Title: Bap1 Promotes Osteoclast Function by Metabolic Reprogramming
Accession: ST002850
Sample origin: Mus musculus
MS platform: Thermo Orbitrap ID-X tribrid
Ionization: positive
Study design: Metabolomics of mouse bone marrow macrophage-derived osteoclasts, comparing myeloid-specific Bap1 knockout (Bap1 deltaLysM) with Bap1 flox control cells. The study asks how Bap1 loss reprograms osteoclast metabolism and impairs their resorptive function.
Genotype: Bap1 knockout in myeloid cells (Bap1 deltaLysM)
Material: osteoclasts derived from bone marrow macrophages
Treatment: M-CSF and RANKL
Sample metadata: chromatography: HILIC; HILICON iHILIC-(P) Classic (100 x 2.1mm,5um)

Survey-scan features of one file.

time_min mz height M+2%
3.84 173.477 2.4e5 -
3.87 122.096 3.0e5 -
3.98 230.248 2.6e6 1
4.01 92.037 7.2e5 -
4.04 86.096 1.8e6 -
4.04 152.057 3.3e5 -
4.07 138.055 1.8e5 -
4.10 177.043 4.3e5 -
4.26 112.051 4.5e5 -
4.29 86.097 1.7e5 -
4.32 150.058 6.8e5 4
4.45 205.097 3.9e5 -
4.51 188.071 8.6e5 -
4.63 116.070 7.1e5 -
4.66 177.044 6.2e5 -
4.66 261.145 4.6e5 -
4.70 116.071 1.1e7 -
4.70 118.086 2.4e6 -
4.70 179.041 5.7e5 -
4.70 175.071 2.0e5 -
4.73 70.065 1.3e6 -
4.73 72.081 8.1e5 -
4.73 212.095 5.4e5 -
4.75 118.086 2.2e6 -
4.75 709.073 8.0e5 -
4.75 388.129 6.0e5 4
4.75 714.065 1.9e5 -
4.84 713.067 2.0e6 -
4.84 711.070 1.7e6 -
4.84 715.064 1.6e6 62
4.84 338.050 1.4e6 -
4.84 340.047 1.1e6 -
4.84 285.047 7.1e5 -
4.84 336.053 6.6e5 -
4.84 287.044 4.6e5 -
4.84 342.044 4.6e5 -
4.84 283.050 4.5e5 -
4.84 719.058 3.9e5 30
4.84 181.038 1.7e5 -
4.87 122.096 3.9e5 -
4.87 102.128 3.3e5 -
4.90 152.057 1.8e6 1
4.90 359.102 1.5e6 -
4.90 386.113 1.2e6 -
4.90 284.099 1.1e6 -
4.90 306.049 3.4e5 -
4.90 198.089 1.9e5 -
4.93 116.071 3.2e6 -
4.93 247.129 7.9e5 -
4.93 247.058 7.7e5 -
4.93 124.087 3.8e5 -
4.93 786.164 2.7e5 -
4.96 212.095 1.0e6 -
4.96 244.094 9.5e5 -
4.96 343.161 3.1e5 -
4.99 569.293 9.9e5 5
5.02 282.118 2.4e6 -
5.02 174.033 1.1e6 3
5.02 255.218 7.0e5 -
5.02 163.116 5.3e5 -
5.02 488.728 4.0e5 -
5.02 332.075 3.4e5 -
5.02 264.108 2.7e5 -
5.02 196.073 2.0e5 -
5.04 310.113 3.2e7 2
5.04 274.092 2.6e7 1
5.04 292.103 1.6e7 1
5.04 619.219 3.0e6 6
5.04 256.082 9.1e5 -
5.04 636.246 6.9e5 -
5.04 121.028 4.5e5 -
5.04 197.044 3.5e5 -
5.04 945.351 2.8e5 -
5.04 250.092 2.7e5 -
5.04 214.071 2.4e5 -
5.04 151.039 2.2e5 -
5.04 215.055 2.1e5 -
5.04 173.478 2.0e5 -
5.04 232.082 1.9e5 -
5.04 196.060 1.9e5 -
5.07 332.095 5.7e5 -
5.07 641.201 3.1e5 -
5.07 162.108 2.5e5 -
5.07 162.116 2.2e5 -
5.10 162.112 3.7e7 1
5.10 491.187 1.8e6 -
5.10 165.055 6.4e5 -
5.10 302.207 4.3e5 -
5.10 349.118 3.1e5 -
5.13 182.081 3.7e6 -
5.13 136.076 1.3e6 -
5.13 91.054 6.4e5 -
5.13 189.123 5.9e5 -
5.13 119.049 4.0e5 -
5.13 123.044 3.5e5 -
5.13 118.065 3.1e5 -
5.13 147.044 2.3e5 -
5.13 95.049 1.8e5 -
5.16 130.159 6.3e5 -
5.16 101.017 3.2e5 -
